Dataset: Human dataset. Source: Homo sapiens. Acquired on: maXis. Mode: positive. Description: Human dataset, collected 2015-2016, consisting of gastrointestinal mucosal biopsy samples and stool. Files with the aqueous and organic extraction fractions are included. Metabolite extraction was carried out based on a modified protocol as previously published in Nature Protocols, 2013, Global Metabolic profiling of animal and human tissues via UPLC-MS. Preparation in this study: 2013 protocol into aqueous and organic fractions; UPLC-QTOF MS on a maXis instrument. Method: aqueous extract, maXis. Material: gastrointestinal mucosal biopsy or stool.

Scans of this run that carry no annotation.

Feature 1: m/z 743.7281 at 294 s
{110.0691, 27}
{129.1014, 100}
{131.0807, 26}
{141.1015, 36}
{159.0791, 59}
{159.0877, 55}
{186.1225, 43}
{199.1023, 29}
{201.1222, 54}
{213.0885, 32}
{215.1373, 39}
{229.1167, 27}
{258.1097, 28}
{313.1500, 27}
{315.1418, 27}
{341.1858, 31}
{359.1942, 27}
{412.2176, 39}
{430.2278, 35}
{543.3107, 27}
{602.3232, 32}
{659.3461, 67}

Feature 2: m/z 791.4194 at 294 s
{101.0674, 22}
{110.0699, 25}
{129.1012, 100}
{136.0773, 27}
{159.0900, 30}
{166.0613, 22}
{166.0847, 24}
{167.1150, 25}
{185.0890, 21}
{187.1054, 32}
{199.1072, 28}
{201.1230, 53}
{213.0862, 28}
{215.1394, 22}
{227.0995, 21}
{229.1115, 22}
{230.1159, 28}
{237.1329, 51}
{241.0842, 22}
{312.1539, 27}
{350.2152, 32}
{389.1961, 25}

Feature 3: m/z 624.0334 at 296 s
{331.9528, 2}
{393.9694, 3}
{455.9866, 2}
{475.9906, 3}
{477.9884, 6}
{540.0059, 13}
{558.0165, 3}
{622.0293, 100}
{624.0311, 2}

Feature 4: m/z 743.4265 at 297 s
{102.0570, 18}
{110.0687, 26}
{120.0787, 39}
{129.1008, 100}
{136.0775, 20}
{169.1317, 21}
{187.1439, 23}
{197.1300, 22}
{212.1035, 29}
{213.0847, 40}
{215.1381, 28}
{217.0810, 18}
{217.1362, 53}
{240.1356, 35}
{245.1316, 40}
{325.1835, 18}
{358.2180, 30}
{398.1663, 19}
{415.1929, 39}
{441.2499, 40}
{459.2610, 20}
{543.2856, 23}

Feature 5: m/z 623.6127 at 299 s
{393.9697, 3}
{415.9715, 2}
{455.9871, 2}
{475.9931, 3}
{477.9878, 5}
{540.0056, 11}
{541.0063, 2}
{558.0153, 4}
{622.0296, 100}

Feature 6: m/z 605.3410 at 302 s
{110.0680, 100}
{111.0709, 21}
{120.0781, 18}
{129.0987, 96}
{136.0742, 15}
{177.1064, 13}
{178.1298, 25}
{183.1415, 13}
{186.1199, 34}
{201.1188, 14}
{209.0875, 16}
{223.1491, 48}
{226.1126, 30}
{226.1479, 14}
{233.1438, 19}
{242.1398, 25}
{251.1427, 48}
{252.1446, 14}
{299.2000, 14}
{318.1654, 14}
{362.1818, 14}
{398.2628, 30}

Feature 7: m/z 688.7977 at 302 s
{110.0687, 80}
{120.0769, 58}
{129.0987, 100}
{155.0767, 35}
{159.0875, 49}
{171.0725, 52}
{171.1095, 43}
{181.0915, 44}
{183.1449, 37}
{198.0843, 36}
{201.1184, 68}
{213.0803, 57}
{219.0746, 71}
{226.1480, 32}
{235.0992, 31}
{247.0697, 37}
{276.1614, 51}
{277.1624, 32}
{283.1325, 32}
{326.1658, 33}
{438.2581, 41}
{444.1456, 37}

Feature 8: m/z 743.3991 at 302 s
{110.0676, 38}
{120.0776, 27}
{129.0995, 100}
{136.0703, 48}
{147.1073, 39}
{155.0773, 39}
{171.1073, 39}
{183.0697, 34}
{185.1609, 60}
{186.1181, 29}
{187.1047, 38}
{199.1047, 44}
{201.1167, 41}
{211.1403, 34}
{212.0981, 37}
{213.0812, 28}
{213.1550, 28}
{217.0770, 32}
{227.0971, 45}
{232.1259, 30}
{235.1024, 37}
{340.1752, 28}

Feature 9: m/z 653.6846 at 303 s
{102.0535, 47}
{110.0684, 81}
{120.0791, 46}
{129.0994, 100}
{136.0707, 93}
{147.0676, 46}
{171.1074, 33}
{173.1240, 36}
{175.0649, 42}
{187.1022, 68}
{201.0803, 68}
{201.1179, 46}
{213.1554, 55}
{215.0953, 59}
{220.0955, 32}
{226.1144, 43}
{226.1499, 40}
{227.1669, 33}
{230.1079, 45}
{235.1390, 35}
{249.1524, 33}
{299.1331, 35}

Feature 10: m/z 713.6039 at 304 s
{120.0758, 30}
{129.0966, 81}
{133.0541, 100}
{136.0672, 23}
{159.0728, 26}
{171.1027, 31}
{173.1204, 29}
{187.0620, 64}
{198.0750, 33}
{200.0932, 26}
{201.1134, 44}
{204.0880, 98}
{215.1269, 30}
{217.0692, 40}
{227.0981, 23}
{239.1383, 25}
{269.1102, 41}
{361.6710, 27}
{407.1996, 41}
{459.7297, 28}
{554.2608, 39}
{597.7734, 35}

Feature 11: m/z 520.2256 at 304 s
{110.0665, 32}
{120.0757, 24}
{129.0973, 7}
{136.0695, 41}
{166.0535, 15}
{173.1203, 7}
{174.0827, 10}
{192.0934, 21}
{193.0901, 10}
{207.1153, 11}
{217.1214, 10}
{219.1045, 8}
{235.1068, 41}
{236.1077, 9}
{237.1122, 100}
{238.1147, 17}
{257.1277, 20}
{265.1086, 11}
{283.1291, 8}
{285.1219, 18}
{382.1685, 16}
{400.1448, 12}

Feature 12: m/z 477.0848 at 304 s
{110.0668, 3}
{129.0969, 2}
{180.0111, 4}
{182.0123, 2}
{219.0795, 6}
{227.0384, 6}
{238.0305, 12}
{240.0300, 3}
{243.0536, 2}
{255.0564, 100}
{256.0599, 17}
{257.0529, 33}
{258.0557, 5}
{271.0509, 48}
{272.0530, 6}
{273.0483, 11}
{274.0507, 3}
{283.0502, 3}
{299.1273, 3}
{477.0837, 3}

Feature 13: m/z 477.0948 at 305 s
{105.0293, 2}
{129.0970, 4}
{136.0723, 2}
{180.0183, 3}
{185.0544, 2}
{219.0861, 3}
{220.0935, 2}
{227.0447, 4}
{229.0493, 3}
{230.0447, 2}
{238.0363, 10}
{240.0326, 4}
{255.0620, 100}
{256.0645, 13}
{257.0593, 30}
{258.0628, 6}
{271.0568, 55}
{272.0582, 10}
{273.0534, 18}
{283.0570, 6}
{299.1314, 3}
{477.0938, 5}

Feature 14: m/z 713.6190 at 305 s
{102.0518, 25}
{110.0677, 77}
{120.0778, 77}
{129.0983, 88}
{133.0561, 100}
{136.0710, 39}
{159.0853, 35}
{181.0556, 37}
{183.1459, 38}
{185.1242, 25}
{187.0653, 68}
{204.0926, 58}
{209.0889, 26}
{212.0987, 36}
{213.0847, 26}
{217.0757, 39}
{223.1102, 27}
{247.1095, 34}
{269.1221, 28}
{418.2299, 32}
{459.7396, 32}
{703.3495, 27}

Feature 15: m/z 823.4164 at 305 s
{110.0676, 43}
{120.0763, 48}
{129.0978, 55}
{136.0734, 27}
{159.0856, 26}
{175.1112, 29}
{181.0931, 71}
{199.1005, 57}
{213.0792, 40}
{214.1110, 47}
{216.0959, 26}
{280.1595, 45}
{298.1675, 30}
{313.1526, 31}
{394.1984, 100}
{395.1895, 34}
{412.2102, 46}
{445.2314, 36}
{493.2651, 58}
{511.2772, 39}
{610.3109, 73}
{611.3143, 29}

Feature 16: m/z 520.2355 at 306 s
{110.0676, 32}
{120.0784, 36}
{129.0979, 31}
{136.0717, 53}
{166.0583, 38}
{171.1066, 15}
{192.0955, 30}
{201.1147, 14}
{201.1384, 13}
{215.1356, 16}
{221.0827, 12}
{228.1333, 14}
{229.1136, 16}
{235.1119, 30}
{237.1181, 100}
{238.1211, 18}
{257.1359, 25}
{258.1362, 17}
{263.0941, 15}
{283.1335, 17}
{364.1653, 12}
{382.1772, 21}

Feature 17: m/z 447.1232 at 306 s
{115.0467, 3}
{115.0808, 3}
{120.0795, 3}
{129.0975, 6}
{146.0680, 3}
{159.0811, 4}
{181.1301, 3}
{184.0633, 3}
{226.1082, 3}
{237.0165, 4}
{253.0190, 4}
{274.1359, 6}
{301.0219, 100}
{302.0264, 21}
{318.0500, 4}
{319.0465, 5}
{411.1049, 4}
{412.0914, 8}
{430.0966, 24}
{430.1551, 3}
{431.0986, 7}
{447.1188, 3}

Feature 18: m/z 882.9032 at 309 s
{129.1023, 16}
{158.0465, 23}
{201.1241, 17}
{231.0624, 34}
{250.1231, 26}
{256.1651, 16}
{273.0745, 37}
{360.1048, 19}
{388.1026, 100}
{389.1039, 21}
{473.1921, 43}
{501.1874, 92}
{502.1897, 21}
{572.2261, 90}
{573.2294, 28}
{582.2417, 19}
{643.2626, 65}
{644.2651, 21}
{696.2863, 17}
{756.3504, 27}
{811.3159, 25}
{855.4181, 20}

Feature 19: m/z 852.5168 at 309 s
{120.0807, 9}
{129.1034, 7}
{157.0968, 5}
{159.0939, 12}
{169.1342, 7}
{171.1139, 5}
{184.1169, 5}
{185.0905, 9}
{197.1281, 5}
{197.1652, 4}
{200.1439, 5}
{201.0906, 5}
{201.1253, 7}
{203.0999, 5}
{226.1180, 5}
{229.1229, 5}
{243.1366, 5}
{328.1550, 5}
{344.1482, 4}
{462.2069, 6}
{821.3951, 5}
{852.5184, 100}

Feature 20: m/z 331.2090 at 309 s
{203.0683, 20}
{204.0738, 13}
{205.0806, 12}
{210.1859, 33}
{231.0573, 79}
{231.0952, 13}
{232.0614, 27}
{234.1884, 14}
{239.1427, 11}
{245.1091, 68}
{251.1469, 12}
{268.1486, 12}
{268.1768, 31}
{269.1741, 13}
{272.0800, 11}
{273.0945, 13}
{286.1823, 21}
{288.1532, 47}
{314.1329, 100}
{314.2579, 11}
{315.1359, 29}
{316.1128, 12}

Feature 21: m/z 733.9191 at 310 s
{120.0809, 49}
{129.1009, 100}
{136.0744, 51}
{167.0806, 30}
{173.1304, 29}
{183.1497, 28}
{186.0878, 24}
{186.1253, 25}
{199.1087, 30}
{200.1020, 38}
{201.0885, 38}
{201.1216, 53}
{212.1036, 58}
{213.0859, 35}
{226.1171, 25}
{230.1122, 26}
{231.0969, 27}
{242.1511, 29}
{254.1636, 22}
{325.1886, 27}
{499.2591, 29}
{727.0669, 22}

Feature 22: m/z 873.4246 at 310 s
{104.0538, 15}
{120.0783, 18}
{129.1026, 23}
{136.0770, 25}
{158.0443, 12}
{197.1234, 12}
{231.0600, 26}
{231.1686, 15}
{256.1665, 15}
{273.0744, 12}
{312.1538, 12}
{388.0981, 53}
{389.1054, 16}
{473.1866, 34}
{474.1896, 21}
{501.1831, 62}
{502.1897, 16}
{572.2208, 100}
{573.2243, 24}
{643.2583, 43}
{644.2603, 14}
{756.3519, 15}

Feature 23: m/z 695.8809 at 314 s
{110.0710, 30}
{120.0788, 60}
{129.1010, 100}
{136.0742, 29}
{143.1167, 31}
{156.0726, 24}
{159.0915, 29}
{166.0854, 24}
{167.0818, 23}
{171.1119, 23}
{183.0744, 24}
{201.1226, 38}
{203.0628, 29}
{226.1547, 23}
{240.0984, 57}
{241.0998, 30}
{242.1867, 26}
{244.1285, 26}
{258.1059, 67}
{357.1745, 84}
{428.2127, 38}
{692.8815, 27}

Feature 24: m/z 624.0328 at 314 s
{393.9698, 3}
{413.9732, 2}
{415.9707, 2}
{455.9855, 2}
{475.9913, 2}
{477.9875, 5}
{540.0040, 12}
{558.0157, 5}
{622.0285, 100}
{624.0306, 2}

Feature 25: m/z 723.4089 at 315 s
{110.0707, 27}
{120.0795, 67}
{129.1012, 100}
{136.0757, 57}
{155.0813, 21}
{159.0922, 24}
{173.1291, 26}
{181.0979, 21}
{184.1034, 21}
{195.0755, 23}
{195.1131, 27}
{201.1275, 51}
{212.1018, 28}
{216.0960, 23}
{217.0788, 37}
{226.1179, 27}
{240.1317, 36}
{242.1460, 22}
{244.1252, 30}
{284.1287, 21}
{308.1630, 21}
{412.2305, 25}

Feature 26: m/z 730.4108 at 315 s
{110.0717, 100}
{120.0797, 74}
{129.1008, 74}
{136.0763, 79}
{167.0808, 49}
{173.1277, 32}
{177.1080, 44}
{187.0724, 41}
{187.1421, 66}
{201.1234, 65}
{212.1037, 75}
{213.0881, 36}
{226.1164, 39}
{226.1512, 41}
{228.1290, 35}
{230.1151, 43}
{240.1347, 33}
{245.0737, 40}
{254.1527, 36}
{268.1265, 38}
{325.1854, 33}
{389.1740, 32}

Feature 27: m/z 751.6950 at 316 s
{101.0718, 11}
{118.0885, 10}
{120.0834, 10}
{129.1044, 33}
{167.0841, 18}
{184.1102, 27}
{186.1254, 12}
{187.1456, 19}
{189.1272, 17}
{200.1066, 13}
{212.1059, 100}
{213.1079, 9}
{242.1508, 10}
{280.1703, 21}
{297.1982, 12}
{299.1741, 22}
{317.1840, 13}
{325.1902, 34}
{436.2246, 11}
{453.2553, 16}
{499.2678, 14}
{669.8826, 9}

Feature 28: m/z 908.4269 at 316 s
{120.0818, 34}
{129.1030, 86}
{136.0783, 36}
{159.0957, 26}
{175.1237, 46}
{185.1285, 36}
{201.1259, 77}
{231.0642, 36}
{243.1342, 37}
{256.1685, 46}
{260.1123, 29}
{341.1472, 29}
{343.2082, 36}
{355.2396, 40}
{388.1052, 74}
{389.1064, 39}
{473.1933, 52}
{501.1877, 83}
{572.2321, 100}
{573.2385, 27}
{643.2720, 54}
{644.2698, 49}

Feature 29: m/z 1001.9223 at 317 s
{129.1025, 54}
{136.0749, 51}
{149.0774, 55}
{159.0953, 44}
{171.1148, 35}
{212.1065, 71}
{226.0849, 39}
{228.1347, 43}
{260.1164, 47}
{280.1670, 46}
{297.1950, 47}
{299.1734, 50}
{317.1835, 36}
{325.1937, 100}
{342.2156, 49}
{373.1906, 37}
{453.2539, 54}
{499.2679, 42}
{624.3506, 36}
{625.3401, 37}
{641.3737, 85}
{1001.9307, 78}

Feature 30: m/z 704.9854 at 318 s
{102.0564, 15}
{104.0544, 22}
{110.0725, 20}
{120.0823, 19}
{129.1040, 100}
{136.0772, 39}
{149.0763, 27}
{175.1213, 15}
{181.0989, 13}
{186.1270, 21}
{187.1460, 43}
{197.1301, 12}
{201.1260, 16}
{209.0938, 13}
{214.1586, 12}
{215.1423, 23}
{240.1385, 13}
{260.1096, 57}
{300.1220, 16}
{373.1932, 18}
{401.1734, 15}
{668.9163, 14}

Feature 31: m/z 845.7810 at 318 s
{102.0556, 18}
{104.0538, 23}
{120.0820, 26}
{129.1034, 80}
{136.0775, 31}
{149.0758, 32}
{157.1004, 19}
{175.1216, 19}
{183.1145, 19}
{186.1249, 24}
{187.1460, 55}
{201.1261, 32}
{215.1405, 45}
{260.1096, 100}
{300.1231, 25}
{373.1953, 35}
{401.1720, 23}
{604.8960, 18}
{668.9155, 26}
{669.4172, 19}
{732.9689, 19}
{733.4684, 18}

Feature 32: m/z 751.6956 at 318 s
{101.0724, 29}
{118.0882, 28}
{120.0816, 34}
{129.1039, 91}
{136.0780, 20}
{146.0948, 21}
{167.0834, 41}
{172.1096, 19}
{184.1096, 31}
{189.1253, 26}
{200.1066, 40}
{200.1410, 26}
{201.1260, 34}
{205.0979, 18}
{212.1055, 100}
{213.1100, 18}
{280.1693, 22}
{297.1944, 18}
{299.1753, 30}
{325.1918, 46}
{358.1718, 21}
{453.2527, 23}

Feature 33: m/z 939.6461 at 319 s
{102.0557, 11}
{110.0696, 11}
{120.0836, 13}
{129.1034, 38}
{136.0782, 13}
{149.0765, 13}
{186.1272, 20}
{187.1458, 45}
{201.1262, 27}
{215.1428, 22}
{229.1220, 29}
{242.1542, 11}
{243.0821, 15}
{243.1383, 17}
{260.1097, 100}
{300.1201, 22}
{316.1922, 12}
{344.1856, 14}
{357.1800, 12}
{373.1937, 23}
{443.2545, 12}
{668.9171, 13}

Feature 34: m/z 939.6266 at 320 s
{104.0522, 37}
{129.1011, 100}
{136.0747, 22}
{149.0725, 23}
{186.1229, 23}
{187.1428, 48}
{201.1237, 26}
{215.1381, 37}
{219.1479, 19}
{229.1193, 19}
{240.0961, 24}
{240.1326, 19}
{243.0799, 30}
{243.1315, 31}
{244.0917, 20}
{258.1052, 38}
{260.1049, 90}
{357.1749, 32}
{373.1892, 61}
{383.1537, 18}
{732.9530, 20}
{890.8984, 20}

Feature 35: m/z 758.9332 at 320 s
{110.0701, 55}
{120.0801, 44}
{129.1014, 100}
{136.0738, 44}
{141.0634, 24}
{156.0752, 24}
{159.0912, 42}
{183.1477, 27}
{200.1416, 31}
{201.0869, 25}
{201.1248, 31}
{213.0852, 38}
{215.1374, 25}
{216.0944, 27}
{217.1303, 26}
{226.1169, 59}
{226.1531, 38}
{268.1707, 28}
{354.1754, 28}
{357.2102, 26}
{440.2183, 25}
{758.9318, 41}

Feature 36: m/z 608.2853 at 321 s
{110.0672, 100}
{120.0756, 22}
{129.0984, 74}
{156.0720, 85}
{173.1224, 16}
{201.1163, 16}
{213.0795, 39}
{215.1291, 15}
{231.0897, 21}
{232.1017, 22}
{239.1050, 18}
{267.1016, 24}
{271.0949, 22}
{299.1281, 16}
{302.1609, 15}
{328.1147, 32}
{366.1644, 15}
{439.1466, 20}
{457.1554, 15}
{467.2122, 35}
{596.2512, 38}
{597.2481, 18}

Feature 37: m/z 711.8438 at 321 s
{102.0511, 15}
{110.0682, 14}
{120.0764, 67}
{129.0980, 100}
{130.1011, 9}
{136.0706, 33}
{155.0752, 14}
{155.1127, 9}
{159.0849, 28}
{173.0865, 10}
{186.1171, 14}
{195.0813, 11}
{201.1158, 17}
{212.0959, 9}
{217.1304, 9}
{229.1077, 9}
{233.1570, 13}
{240.0898, 9}
{240.1271, 15}
{257.1889, 10}
{261.1514, 9}
{358.1422, 14}

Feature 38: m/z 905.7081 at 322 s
{110.0684, 14}
{120.0763, 43}
{129.0977, 100}
{136.0698, 32}
{155.0787, 12}
{159.0854, 23}
{172.1010, 12}
{200.0937, 10}
{201.0826, 11}
{201.1169, 17}
{213.0769, 13}
{226.0734, 11}
{226.1120, 10}
{233.1533, 12}
{240.0906, 32}
{240.1266, 10}
{258.1016, 12}
{261.1510, 11}
{300.1052, 14}
{329.1321, 22}
{358.1417, 13}
{480.2670, 13}

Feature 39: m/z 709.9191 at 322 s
{102.0511, 11}
{110.0668, 25}
{120.0761, 60}
{129.0973, 100}
{130.0598, 11}
{130.1006, 12}
{136.0707, 27}
{155.0765, 13}
{159.0856, 30}
{173.1211, 13}
{184.1024, 9}
{186.1162, 14}
{195.0777, 13}
{201.1157, 20}
{212.0938, 11}
{233.1575, 14}
{240.0898, 12}
{240.1252, 12}
{249.1153, 10}
{257.1875, 9}
{312.1109, 9}
{358.1422, 13}

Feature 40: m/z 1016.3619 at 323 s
{104.0476, 52}
{110.0667, 34}
{120.0748, 52}
{129.0952, 57}
{136.0675, 32}
{243.1345, 35}
{262.1074, 49}
{281.1024, 55}
{284.1159, 33}
{292.0660, 37}
{332.1256, 51}
{419.1066, 38}
{451.1998, 56}
{465.1096, 44}
{538.1755, 37}
{566.1686, 38}
{623.1839, 66}
{708.2712, 44}
{736.2678, 100}
{737.2668, 35}
{883.3275, 62}
{1016.3692, 68}

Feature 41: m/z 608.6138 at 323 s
{110.0663, 94}
{120.0742, 31}
{129.0961, 100}
{130.0445, 29}
{136.0700, 35}
{156.0689, 72}
{159.0844, 25}
{173.1220, 32}
{201.1133, 38}
{209.0904, 26}
{213.0781, 32}
{215.1284, 26}
{226.1034, 30}
{232.1045, 26}
{243.1280, 29}
{249.0874, 26}
{267.0972, 61}
{271.0924, 29}
{328.1125, 36}
{439.1407, 26}
{467.2065, 28}
{596.2434, 25}

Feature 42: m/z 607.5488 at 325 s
{102.0548, 24}
{110.0710, 36}
{120.0790, 45}
{129.1008, 47}
{136.0743, 53}
{147.1125, 23}
{171.1094, 26}
{181.1050, 27}
{192.0767, 34}
{201.0831, 18}
{209.1020, 100}
{243.1294, 21}
{248.1584, 37}
{249.1603, 20}
{280.1372, 38}
{282.1426, 22}
{287.1653, 17}
{349.2067, 16}
{428.2485, 15}
{438.2090, 17}
{446.2593, 36}
{466.2035, 32}

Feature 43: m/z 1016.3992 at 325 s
{110.0713, 35}
{120.0799, 57}
{129.1001, 91}
{136.0744, 100}
{143.1165, 32}
{173.1267, 31}
{201.1190, 38}
{226.1188, 31}
{251.0986, 33}
{305.0959, 55}
{314.1267, 72}
{332.1402, 84}
{333.1410, 32}
{408.1055, 35}
{414.2277, 35}
{415.1385, 58}
{431.1425, 39}
{451.2229, 44}
{466.1314, 31}
{593.3160, 70}
{623.2146, 38}
{708.2956, 31}

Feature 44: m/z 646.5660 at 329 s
{110.0690, 65}
{120.0787, 95}
{129.1000, 33}
{136.0728, 100}
{147.1100, 29}
{171.1104, 18}
{181.1016, 15}
{207.1111, 16}
{209.1010, 20}
{230.1463, 16}
{248.1123, 20}
{248.1562, 48}
{266.1199, 28}
{337.1562, 16}
{337.1928, 36}
{349.2028, 20}
{365.1860, 17}
{428.2434, 15}
{436.2227, 15}
{446.2545, 43}
{493.2469, 16}
{622.2849, 33}

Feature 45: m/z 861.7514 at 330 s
{110.0686, 51}
{120.0782, 73}
{129.0995, 68}
{136.0726, 60}
{147.1098, 35}
{171.1092, 25}
{177.1087, 23}
{181.0965, 28}
{201.1188, 39}
{209.0977, 56}
{215.0978, 26}
{215.1390, 24}
{227.1064, 28}
{228.1267, 30}
{240.1345, 23}
{248.1548, 100}
{337.1908, 24}
{365.1847, 47}
{408.2365, 29}
{436.2224, 49}
{446.2564, 52}
{861.7509, 51}

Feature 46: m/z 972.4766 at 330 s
{129.0984, 39}
{136.0718, 50}
{159.0896, 38}
{171.1078, 24}
{197.1263, 23}
{217.1312, 22}
{227.0978, 24}
{231.0588, 31}
{256.1613, 23}
{325.1845, 32}
{388.0920, 38}
{453.2333, 35}
{501.1767, 63}
{502.1761, 27}
{572.2147, 71}
{573.2101, 40}
{641.3481, 24}
{643.2479, 100}
{644.2503, 41}
{756.3296, 22}
{855.3990, 34}
{856.4063, 23}

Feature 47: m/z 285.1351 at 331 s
{105.0678, 2}
{154.0601, 4}
{162.0322, 6}
{198.0323, 100}
{199.0364, 16}
{200.0281, 6}
{206.0929, 4}
{207.0970, 4}
{208.1096, 2}
{225.0535, 10}
{240.0787, 12}
{241.0804, 3}

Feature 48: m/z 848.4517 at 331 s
{101.0677, 28}
{110.0677, 33}
{120.0783, 40}
{129.0991, 100}
{136.0719, 58}
{159.0885, 36}
{185.1239, 24}
{186.1168, 35}
{187.1372, 38}
{200.0980, 28}
{201.1173, 42}
{203.1342, 44}
{213.0767, 26}
{215.1346, 28}
{237.1272, 26}
{260.1001, 22}
{354.1748, 22}
{357.1779, 23}
{361.6827, 22}
{597.2944, 27}
{743.4202, 75}
{842.4951, 42}

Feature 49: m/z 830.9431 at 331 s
{110.0684, 50}
{120.0772, 21}
{129.0981, 100}
{136.0716, 36}
{159.0863, 25}
{163.0667, 19}
{169.1280, 22}
{173.1220, 41}
{186.1180, 17}
{195.1086, 19}
{198.1238, 18}
{201.1167, 22}
{215.1336, 25}
{229.1120, 17}
{240.0898, 19}
{240.1279, 20}
{244.1214, 25}
{260.0993, 30}
{312.1497, 19}
{339.1685, 19}
{771.4603, 27}
{783.4050, 19}

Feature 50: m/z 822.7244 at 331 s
{110.0673, 70}
{120.0765, 47}
{129.0976, 100}
{136.0709, 70}
{155.0768, 31}
{159.0872, 44}
{167.0731, 24}
{173.1233, 55}
{183.1084, 32}
{186.1189, 25}
{195.1104, 27}
{201.1177, 30}
{205.0952, 23}
{215.1314, 46}
{217.0753, 35}
{226.1474, 24}
{227.0931, 29}
{242.1060, 24}
{242.1421, 23}
{287.1735, 24}
{293.1052, 35}
{400.2063, 28}

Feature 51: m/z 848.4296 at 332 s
{110.0656, 23}
{120.0735, 16}
{129.0955, 100}
{136.0688, 33}
{143.1083, 14}
{159.0804, 19}
{173.1191, 22}
{185.0832, 15}
{186.1125, 21}
{200.1277, 17}
{201.1138, 25}
{203.1302, 23}
{215.1253, 17}
{217.0711, 16}
{260.0895, 13}
{287.1208, 14}
{361.6695, 14}
{541.2757, 18}
{672.3686, 16}
{743.4026, 14}
{744.4174, 14}
{753.4214, 14}

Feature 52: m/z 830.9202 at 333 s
{102.0487, 14}
{110.0647, 26}
{120.0747, 29}
{129.0957, 100}
{130.0781, 13}
{136.0673, 19}
{159.0819, 21}
{167.1105, 12}
{173.1201, 52}
{183.0660, 13}
{185.0444, 12}
{186.1133, 16}
{201.0817, 14}
{201.1127, 39}
{211.1324, 12}
{212.0915, 16}
{217.1240, 13}
{247.1345, 14}
{326.1486, 17}
{376.1942, 13}
{513.2526, 13}
{771.4316, 18}

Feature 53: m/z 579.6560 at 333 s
{102.0634, 61}
{120.0732, 50}
{129.0958, 59}
{133.0794, 100}
{136.0693, 37}
{143.1111, 27}
{144.0699, 29}
{169.1256, 26}
{171.0648, 41}
{171.0862, 26}
{177.1031, 58}
{185.0821, 30}
{190.1079, 33}
{200.0690, 30}
{213.0782, 61}
{219.0690, 34}
{240.1181, 27}
{254.1098, 35}
{256.1302, 28}
{321.1376, 28}
{339.0419, 27}
{369.1807, 28}

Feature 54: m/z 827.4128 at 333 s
{110.0663, 26}
{120.0729, 38}
{129.0945, 100}
{136.0686, 36}
{173.1192, 75}
{186.0816, 22}
{195.1007, 23}
{199.0997, 20}
{201.1129, 27}
{211.1312, 26}
{215.1305, 20}
{216.0876, 25}
{217.1230, 19}
{227.0928, 28}
{229.1086, 28}
{245.1182, 31}
{257.1481, 20}
{258.1319, 23}
{361.6660, 19}
{470.7397, 40}
{519.2421, 18}
{772.8945, 19}

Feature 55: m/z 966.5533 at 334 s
{101.0652, 44}
{110.0666, 32}
{120.0759, 72}
{129.0983, 56}
{130.0589, 37}
{136.0700, 94}
{156.0694, 44}
{159.0875, 34}
{183.1048, 46}
{200.0927, 35}
{201.1149, 64}
{226.1071, 40}
{244.1543, 82}
{296.1830, 100}
{313.1714, 33}
{314.1945, 50}
{325.1792, 34}
{334.1295, 35}
{627.3267, 38}
{649.3132, 31}
{726.3818, 36}
{736.4031, 32}

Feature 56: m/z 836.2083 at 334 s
{110.0673, 25}
{120.0759, 30}
{129.0973, 81}
{130.0599, 22}
{136.0700, 100}
{137.0724, 27}
{159.0840, 52}
{167.0711, 23}
{171.1041, 24}
{173.1223, 24}
{181.0906, 26}
{201.1127, 25}
{203.0571, 22}
{212.0943, 21}
{217.0740, 20}
{242.1090, 21}
{242.1791, 20}
{263.0889, 22}
{288.1266, 32}
{325.1701, 23}
{423.1973, 19}
{547.8210, 25}

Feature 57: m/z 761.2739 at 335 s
{110.0676, 31}
{120.0744, 57}
{129.0616, 24}
{129.0952, 72}
{136.0682, 53}
{141.0961, 31}
{159.0829, 61}
{199.0956, 26}
{201.0781, 33}
{201.1129, 28}
{215.1308, 23}
{226.1094, 26}
{243.1235, 25}
{282.1041, 24}
{285.1094, 100}
{287.1250, 28}
{299.1284, 72}
{300.1351, 33}
{568.2231, 65}
{585.2488, 84}
{586.2520, 46}
{761.2731, 40}

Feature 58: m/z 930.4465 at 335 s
{102.0495, 25}
{110.0646, 72}
{120.0750, 26}
{129.0968, 100}
{130.0598, 34}
{136.0703, 71}
{159.0832, 71}
{169.0878, 29}
{171.1039, 34}
{173.1216, 40}
{183.1407, 35}
{187.0979, 22}
{188.1059, 24}
{199.0978, 24}
{215.1304, 37}
{228.1287, 24}
{230.0997, 28}
{298.1237, 36}
{414.2095, 29}
{442.1793, 24}
{593.2902, 26}
{676.3370, 26}

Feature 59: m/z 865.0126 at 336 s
{120.0790, 100}
{129.1003, 79}
{130.0645, 31}
{136.0738, 43}
{159.0879, 26}
{169.0956, 44}
{185.1260, 23}
{197.1264, 31}
{201.1233, 34}
{212.1030, 38}
{215.1367, 58}
{226.1155, 27}
{243.1371, 24}
{244.1631, 54}
{268.1698, 24}
{297.1518, 29}
{325.1868, 35}
{413.2073, 24}
{546.8445, 60}
{547.3458, 26}
{554.2800, 24}
{737.4489, 27}

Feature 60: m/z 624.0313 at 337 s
{331.9530, 2}
{393.9697, 3}
{413.9769, 2}
{415.9713, 2}
{455.9859, 3}
{475.9910, 2}
{477.9874, 5}
{540.0054, 12}
{558.0163, 4}
{622.0294, 100}

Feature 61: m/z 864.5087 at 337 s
{120.0796, 99}
{129.1021, 100}
{136.0756, 63}
{171.1111, 52}
{173.1290, 73}
{186.0858, 51}
{201.1196, 66}
{212.1017, 70}
{213.0879, 55}
{215.1387, 92}
{226.1187, 52}
{226.1557, 52}
{228.1303, 57}
{240.1340, 78}
{244.1629, 76}
{299.1718, 76}
{325.1831, 72}
{453.2492, 55}
{524.2817, 58}
{546.8410, 89}
{547.3447, 65}
{757.3498, 53}

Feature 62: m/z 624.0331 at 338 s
{393.9689, 2}
{415.9726, 2}
{455.9850, 3}
{475.9919, 4}
{477.9880, 4}
{540.0046, 12}
{558.0158, 5}
{622.0286, 100}
{624.0315, 2}

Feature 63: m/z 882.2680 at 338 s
{110.0704, 48}
{120.0784, 33}
{129.1017, 100}
{136.0754, 74}
{143.1159, 21}
{159.0867, 33}
{167.0805, 22}
{169.1332, 22}
{185.0889, 27}
{187.1069, 34}
{197.1240, 27}
{201.0814, 22}
{201.1217, 32}
{207.1094, 21}
{212.1016, 46}
{215.1370, 41}
{217.0785, 35}
{245.1723, 25}
{344.1737, 21}
{457.2023, 20}
{471.2094, 23}
{593.3132, 27}
